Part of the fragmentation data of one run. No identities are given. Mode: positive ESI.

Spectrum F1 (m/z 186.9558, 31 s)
89.9388 (21), 96.9602 (20), 97.9684 (45), 98.9606 (24), 98.9678 (20), 100.9321 (100), 116.9270 (18), 116.9706 (35), 118.9424 (65), 118.9685 (28), 128.9368 (39), 141.9579 (24), 145.9307 (30), 160.9073 (17)

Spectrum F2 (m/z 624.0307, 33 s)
393.9696 (3), 475.9911 (3), 477.9879 (5), 540.0049 (12), 558.0137 (4), 622.0287 (100)

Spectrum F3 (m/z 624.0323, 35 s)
477.9879 (4), 540.0045 (11), 558.0134 (5), 622.0290 (100)

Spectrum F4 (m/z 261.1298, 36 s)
109.0599 (8), 110.0690 (7), 112.9677 (7), 118.9427 (8), 130.9758 (11), 131.0296 (7), 140.0040 (7), 145.9656 (8), 156.9578 (18), 170.9485 (7), 175.9776 (7), 187.1128 (8), 232.8650 (8), 261.1297 (100)

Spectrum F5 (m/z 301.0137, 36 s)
107.0596 (9), 108.0673 (35), 159.0776 (6), 169.0603 (7), 184.0735 (5), 185.0817 (55), 186.0888 (100), 187.0902 (13), 204.0319 (18), 219.0431 (11), 220.0435 (5), 221.0578 (72), 222.0605 (11), 223.0546 (28)

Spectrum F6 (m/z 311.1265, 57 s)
114.0915 (44), 150.0543 (32), 152.0377 (38), 159.0610 (48), 170.0469 (77), 186.0218 (19), 188.0585 (25), 198.0424 (100), 198.0934 (50), 204.0328 (16), 216.0528 (65), 234.0645 (24), 281.0931 (45), 299.1039 (68)

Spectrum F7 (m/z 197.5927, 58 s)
114.0894 (14), 139.0457 (16), 142.0694 (24), 151.0714 (26), 152.0381 (27), 153.0374 (18), 168.0092 (50), 170.0261 (20), 170.0481 (42), 184.0018 (17), 184.0271 (14), 186.0205 (100), 188.0598 (26), 196.0181 (22)

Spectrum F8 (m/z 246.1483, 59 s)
96.0809 (5), 114.0911 (20), 133.0649 (25), 136.0724 (68), 142.0689 (43), 151.0748 (100), 152.0378 (60), 153.0701 (6), 160.0796 (23), 170.0482 (77), 188.0588 (28), 189.0618 (5), 190.1096 (5), 206.0704 (14)

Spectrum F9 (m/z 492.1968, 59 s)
172.0441 (100), 190.0549 (62), 208.0647 (30), 265.1209 (37), 265.9861 (17), 266.0312 (27), 283.1323 (45), 283.9955 (18), 284.0408 (47), 285.1277 (60), 286.1294 (15), 302.0518 (31), 303.1384 (51), 379.1141 (40)

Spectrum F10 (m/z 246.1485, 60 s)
96.0798 (9), 114.0911 (8), 133.0641 (42), 136.0723 (62), 142.0701 (40), 151.0744 (100), 152.0379 (62), 152.0762 (8), 153.0405 (5), 160.0805 (29), 170.0482 (58), 188.0582 (36), 199.1142 (12), 206.0687 (7)

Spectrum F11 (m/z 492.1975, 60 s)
172.0442 (100), 190.0545 (71), 208.0658 (25), 265.1220 (17), 265.9855 (15), 266.0301 (30), 283.1336 (38), 284.0399 (41), 285.1291 (49), 301.1422 (11), 302.0511 (30), 303.1375 (42), 379.1143 (33), 397.1250 (31)

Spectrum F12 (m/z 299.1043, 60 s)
96.0799 (39), 114.0914 (69), 133.0623 (28), 142.0703 (35), 151.0750 (100), 152.0387 (32), 160.0784 (36), 167.0054 (25), 170.0260 (30), 184.0935 (26), 186.0200 (54), 187.0285 (47), 281.0960 (32), 299.1047 (59)

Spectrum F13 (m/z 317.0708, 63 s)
114.0935 (28), 146.0605 (52), 159.0615 (28), 160.0814 (25), 188.0698 (34), 192.0848 (27), 203.9876 (80), 206.0936 (62), 221.9967 (100), 223.9972 (34), 280.0882 (35), 282.0989 (48), 299.1057 (26), 307.1173 (36)

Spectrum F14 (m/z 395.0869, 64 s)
96.0789 (19), 136.0734 (24), 187.0299 (20), 188.0182 (32), 190.0565 (19), 206.0257 (42), 281.0936 (37), 282.0947 (26), 283.1305 (23), 299.1055 (100), 300.1074 (26), 307.1309 (18), 309.1442 (25), 329.1751 (21)

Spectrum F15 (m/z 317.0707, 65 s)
150.0542 (26), 159.0607 (51), 162.0647 (23), 186.0159 (34), 192.0831 (33), 197.0856 (28), 203.9869 (100), 204.0279 (29), 206.0945 (46), 221.9985 (75), 283.1031 (23), 287.1603 (26), 289.1017 (34), 307.1131 (28)

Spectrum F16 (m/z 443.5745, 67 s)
170.0256 (28), 171.0262 (21), 214.0157 (72), 215.0192 (23), 216.0192 (21), 232.0262 (31), 233.0299 (30), 281.0951 (53), 282.0963 (75), 283.0942 (63), 299.1039 (100), 300.1070 (100), 301.1061 (46), 328.1035 (29)

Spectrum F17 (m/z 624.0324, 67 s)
477.9877 (4), 540.0046 (13), 558.0154 (4), 622.0287 (100)

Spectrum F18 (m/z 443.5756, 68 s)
170.0261 (32), 171.0293 (18), 214.0149 (43), 215.0206 (37), 232.0266 (23), 251.0559 (18), 281.0934 (41), 282.0961 (100), 283.0950 (65), 285.0906 (24), 299.1037 (68), 300.1078 (91), 301.1060 (39), 303.0970 (20)

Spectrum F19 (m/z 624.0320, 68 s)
393.9699 (3), 477.9873 (5), 540.0048 (11), 558.0148 (4), 622.0291 (100)

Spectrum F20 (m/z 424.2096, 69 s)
152.0375 (6), 170.0477 (8), 188.0588 (4), 198.0434 (100), 199.0470 (7), 216.0541 (85), 217.0572 (6), 234.0641 (21), 311.1265 (17), 312.1308 (4), 329.1363 (5)

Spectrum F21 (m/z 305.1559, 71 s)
114.0905 (29), 133.0631 (30), 142.0688 (31), 151.0746 (100), 152.0371 (20), 152.0751 (9), 153.0423 (9), 153.0735 (13), 160.0796 (38), 170.0477 (40), 199.1122 (40), 265.1314 (11), 283.1310 (9), 305.1555 (85)

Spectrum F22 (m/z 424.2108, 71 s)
152.0382 (7), 170.0492 (6), 188.0581 (4), 198.0431 (100), 199.0453 (6), 216.0537 (81), 217.0573 (6), 234.0643 (18), 311.1259 (28), 312.1308 (3), 329.1372 (5)

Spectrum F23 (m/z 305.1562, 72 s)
133.0645 (9), 142.0672 (7), 151.0760 (31), 152.0368 (12), 152.0712 (5), 153.0737 (7), 159.0657 (5), 160.0791 (8), 170.0477 (9), 172.0412 (7), 190.0556 (6), 193.1166 (6), 199.1118 (11), 305.1561 (100)

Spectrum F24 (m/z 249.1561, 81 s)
55.9241 (6), 96.0872 (7), 114.0939 (6), 115.9585 (19), 129.0350 (6), 136.0728 (100), 137.0772 (10), 137.9635 (6), 167.9265 (7), 180.9941 (7), 220.0838 (6), 227.0054 (6), 227.9648 (6), 231.9407 (7)

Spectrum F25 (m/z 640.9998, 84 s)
158.9340 (11), 212.9791 (13), 214.0189 (12), 335.1702 (16), 358.1255 (12), 394.8723 (11), 412.9359 (13), 435.9906 (14), 460.9893 (12), 502.9786 (12), 541.0400 (12), 602.0176 (100), 619.9800 (12), 637.9865 (13)

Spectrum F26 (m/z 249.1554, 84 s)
97.9708 (6), 100.9244 (7), 114.0948 (7), 114.9606 (6), 115.9577 (23), 131.9712 (6), 132.9793 (8), 136.0724 (100), 137.0827 (14), 142.0039 (6), 170.0478 (7), 186.0187 (8), 188.0031 (7), 188.9336 (6)

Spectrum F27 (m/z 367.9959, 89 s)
86.0780 (22), 163.0290 (25), 181.0785 (23), 189.0443 (42), 196.1483 (19), 198.0410 (27), 207.0517 (34), 233.0682 (39), 277.0969 (58), 280.1010 (20), 317.9879 (22), 321.1209 (100), 322.1272 (23), 335.8343 (21)

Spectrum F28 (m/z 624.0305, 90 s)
393.9690 (3), 475.9910 (3), 477.9877 (5), 540.0040 (12), 558.0142 (4), 622.0287 (100)

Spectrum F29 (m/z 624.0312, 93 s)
393.9685 (3), 477.9875 (5), 540.0038 (12), 558.0138 (4), 622.0284 (100)

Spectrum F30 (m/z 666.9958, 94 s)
218.0977 (6), 291.9991 (5), 348.9054 (5), 393.9667 (8), 477.9943 (9), 540.0027 (10), 558.0201 (6), 588.0908 (6), 602.0187 (11), 603.0170 (5), 622.0253 (100), 623.0290 (19), 624.0252 (8), 638.9708 (5)

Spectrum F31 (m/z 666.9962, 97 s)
208.9687 (5), 243.9441 (5), 309.9538 (4), 316.9607 (4), 322.8054 (4), 373.9558 (5), 431.0819 (6), 454.7792 (4), 457.9938 (4), 475.9978 (7), 540.0052 (13), 602.0244 (7), 622.0254 (100), 623.0275 (14)

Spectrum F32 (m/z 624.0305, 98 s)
393.9694 (3), 475.9909 (3), 477.9872 (5), 540.0046 (12), 558.0137 (5), 622.0287 (100)

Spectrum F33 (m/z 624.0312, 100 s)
477.9878 (5), 540.0045 (11), 558.0145 (4), 622.0286 (100)

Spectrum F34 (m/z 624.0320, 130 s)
393.9690 (4), 475.9917 (3), 477.9876 (5), 540.0045 (12), 558.0135 (4), 622.0286 (100)

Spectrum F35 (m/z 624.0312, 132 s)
477.9879 (5), 540.0046 (12), 558.0136 (4), 622.0284 (100)

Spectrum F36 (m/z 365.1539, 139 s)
110.0756 (12), 172.1097 (16), 183.0376 (11), 188.0174 (12), 206.0195 (21), 218.0742 (11), 227.7967 (12), 233.0669 (11), 251.0835 (16), 286.1255 (10), 305.1547 (15), 321.1183 (12), 363.1642 (13), 365.1541 (100)

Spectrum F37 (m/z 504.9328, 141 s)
129.1015 (100), 139.0836 (21), 183.1484 (38), 187.1421 (29), 193.1333 (26), 195.0780 (30), 215.1368 (29), 221.1274 (24), 240.0967 (23), 241.0807 (20), 258.1436 (25), 266.1511 (26), 291.1338 (28), 387.1859 (28)

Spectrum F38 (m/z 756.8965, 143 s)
130.0530 (13), 141.1017 (14), 169.0957 (31), 213.0853 (18), 240.1337 (26), 241.0823 (27), 342.1284 (100), 360.1399 (13), 413.1644 (44), 431.1723 (15), 444.2460 (23), 545.7930 (15), 612.3301 (28), 644.0092 (22)

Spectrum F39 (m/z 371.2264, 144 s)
110.0692 (26), 129.1019 (25), 133.0858 (100), 141.0993 (17), 155.0760 (16), 175.0994 (17), 175.1160 (17), 177.1101 (37), 181.0878 (13), 187.0232 (12), 213.1572 (12), 215.1371 (13), 253.1784 (15), 268.0647 (16)

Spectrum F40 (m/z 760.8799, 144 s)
141.1021 (22), 169.0971 (40), 213.0846 (22), 240.1329 (52), 241.0818 (35), 259.0896 (42), 337.1877 (21), 342.1285 (100), 343.1309 (20), 413.1644 (61), 426.2326 (22), 431.1768 (27), 444.2458 (30), 612.3328 (35)

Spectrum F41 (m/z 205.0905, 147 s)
100.9910 (33), 112.9907 (10), 117.0388 (17), 119.0028 (11), 126.0413 (16), 136.1275 (9), 139.0516 (30), 142.9990 (14), 145.0164 (100), 146.0210 (12), 161.0631 (46), 163.0274 (49), 181.0383 (12), 189.0435 (60)

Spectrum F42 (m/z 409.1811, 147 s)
127.9894 (8), 129.1028 (12), 138.0546 (7), 159.0944 (9), 169.0951 (9), 173.1231 (8), 190.0556 (7), 192.0999 (7), 221.1142 (8), 239.1248 (11), 267.1152 (7), 369.0980 (11), 407.1884 (13), 409.1812 (100)

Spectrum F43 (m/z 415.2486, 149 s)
110.0709 (13), 133.0843 (100), 134.0858 (8), 141.1064 (5), 147.1123 (7), 167.0786 (5), 177.1099 (35), 178.1127 (7), 186.0578 (5), 186.1239 (5), 239.1460 (5), 324.1183 (5), 351.2084 (5), 415.2466 (7)

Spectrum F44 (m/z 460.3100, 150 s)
120.0794 (33), 132.1013 (26), 133.0847 (100), 134.0873 (29), 173.1273 (34), 175.0559 (24), 177.1112 (51), 187.1071 (28), 219.1344 (47), 221.1359 (25), 226.0869 (28), 244.1284 (43), 415.2494 (52), 416.2549 (33)

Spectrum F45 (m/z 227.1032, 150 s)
100.9902 (43), 114.0911 (100), 126.0455 (17), 139.0500 (30), 143.0009 (20), 145.0157 (92), 161.0636 (47), 163.0264 (45), 181.0378 (13), 183.0760 (69), 189.0417 (74), 205.0904 (35), 207.0553 (44), 227.1044 (15)

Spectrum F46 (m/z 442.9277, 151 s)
129.1024 (23), 130.0866 (17), 181.1336 (22), 189.0880 (39), 197.1290 (20), 215.1381 (22), 217.0830 (63), 221.1254 (21), 248.1607 (37), 326.1813 (24), 330.1677 (21), 344.1937 (100), 345.1990 (21), 441.2473 (36)

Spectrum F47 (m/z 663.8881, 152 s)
129.1021 (51), 136.0737 (22), 147.1156 (17), 182.1296 (25), 226.1201 (23), 230.1525 (23), 248.1609 (100), 270.1544 (17), 363.2082 (23), 510.2534 (17), 602.0177 (22), 622.0361 (34), 623.3431 (19), 663.8846 (55)

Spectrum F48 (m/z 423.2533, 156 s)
117.0638 (42), 129.1015 (65), 130.0851 (48), 145.0589 (33), 147.1111 (82), 173.1261 (98), 185.1251 (43), 187.1090 (31), 201.1195 (90), 226.1187 (37), 256.1611 (33), 272.1570 (100), 343.1910 (36), 421.2035 (34)

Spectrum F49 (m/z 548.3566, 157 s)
133.0840 (100), 134.0881 (9), 136.0718 (9), 147.1104 (9), 159.0892 (8), 173.1257 (9), 177.1088 (30), 199.1043 (8), 202.1209 (8), 221.1331 (14), 226.1178 (16), 265.1661 (10), 313.1511 (13), 416.1675 (10)

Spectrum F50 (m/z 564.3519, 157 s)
129.1001 (5), 131.0698 (7), 133.0839 (100), 134.0878 (6), 175.0951 (8), 177.1099 (54), 178.1142 (7), 221.1356 (13), 265.1599 (7), 309.1897 (7), 415.2468 (5), 547.3228 (24), 548.3270 (8), 564.3454 (5)

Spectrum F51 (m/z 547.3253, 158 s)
110.0687 (13), 133.0838 (100), 155.0790 (11), 171.1056 (11), 173.0886 (9), 173.1245 (12), 175.0935 (18), 177.1093 (38), 201.1243 (9), 213.0797 (10), 215.0940 (10), 252.1376 (10), 283.1699 (12), 285.1629 (10)

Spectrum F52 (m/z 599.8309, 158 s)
127.0835 (47), 129.0978 (44), 141.0636 (70), 155.0797 (100), 169.1342 (56), 197.1258 (57), 198.0868 (41), 217.0794 (86), 233.1465 (51), 242.1097 (49), 330.1587 (49), 441.2408 (47), 492.2859 (75), 492.7869 (69)

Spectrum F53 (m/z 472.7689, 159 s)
120.0795 (19), 143.1175 (17), 158.0914 (18), 169.1327 (69), 175.1186 (47), 215.1132 (22), 231.1125 (30), 232.1396 (21), 242.1499 (32), 248.1394 (21), 331.2077 (17), 411.2328 (28), 428.2602 (100), 429.2624 (28)

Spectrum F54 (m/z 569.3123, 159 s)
120.0790 (11), 129.0997 (21), 167.0777 (11), 185.0907 (18), 189.0888 (11), 197.1249 (13), 201.1249 (13), 209.0753 (14), 235.1001 (11), 253.1434 (11), 266.1945 (11), 310.1257 (11), 341.1537 (15), 569.3113 (100)

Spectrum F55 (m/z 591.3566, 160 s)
129.1019 (38), 133.0852 (100), 147.1116 (22), 169.1331 (56), 177.1101 (70), 183.1516 (23), 201.1214 (28), 230.1087 (20), 343.1662 (26), 470.3312 (32), 490.8135 (22), 539.8468 (29), 540.3444 (25), 557.3785 (23)

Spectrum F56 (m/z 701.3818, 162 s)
120.0765 (1), 141.1052 (1), 156.0098 (1), 213.0826 (1), 223.0974 (1), 239.1836 (1), 240.0883 (1), 254.1421 (1), 271.0641 (1), 292.1760 (1), 341.1532 (1), 358.9818 (1), 397.1720 (1), 701.3818 (100)

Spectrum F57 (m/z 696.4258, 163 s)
133.0841 (100), 136.0743 (12), 156.0089 (17), 177.1090 (40), 178.1156 (17), 183.1109 (14), 221.1350 (24), 285.0143 (14), 287.0169 (14), 323.1437 (11), 358.9797 (11), 413.1739 (20), 679.4012 (29), 696.4194 (20)

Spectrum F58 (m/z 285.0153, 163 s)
92.0469 (18), 108.0420 (100), 109.0447 (5), 130.0133 (13), 132.0100 (3), 156.0078 (88), 157.0100 (5)

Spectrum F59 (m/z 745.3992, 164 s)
156.0072 (8), 263.0491 (3), 285.0136 (7), 286.0153 (2), 286.1257 (3), 287.0100 (8), 358.9754 (3), 401.2100 (3), 425.0020 (2), 456.2069 (2), 463.2349 (3), 637.0939 (2), 639.0816 (3), 745.3977 (100)

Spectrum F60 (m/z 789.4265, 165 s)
127.0039 (2), 156.0075 (4), 169.0998 (2), 174.0677 (2), 177.0333 (2), 177.1067 (2), 184.0695 (2), 185.0866 (2), 201.1144 (2), 216.0932 (3), 285.0144 (6), 287.0081 (3), 381.1658 (2), 789.4261 (100)

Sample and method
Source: Homo sapiens
MS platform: maXis
Run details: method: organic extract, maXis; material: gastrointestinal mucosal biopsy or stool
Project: Human dataset
MassIVE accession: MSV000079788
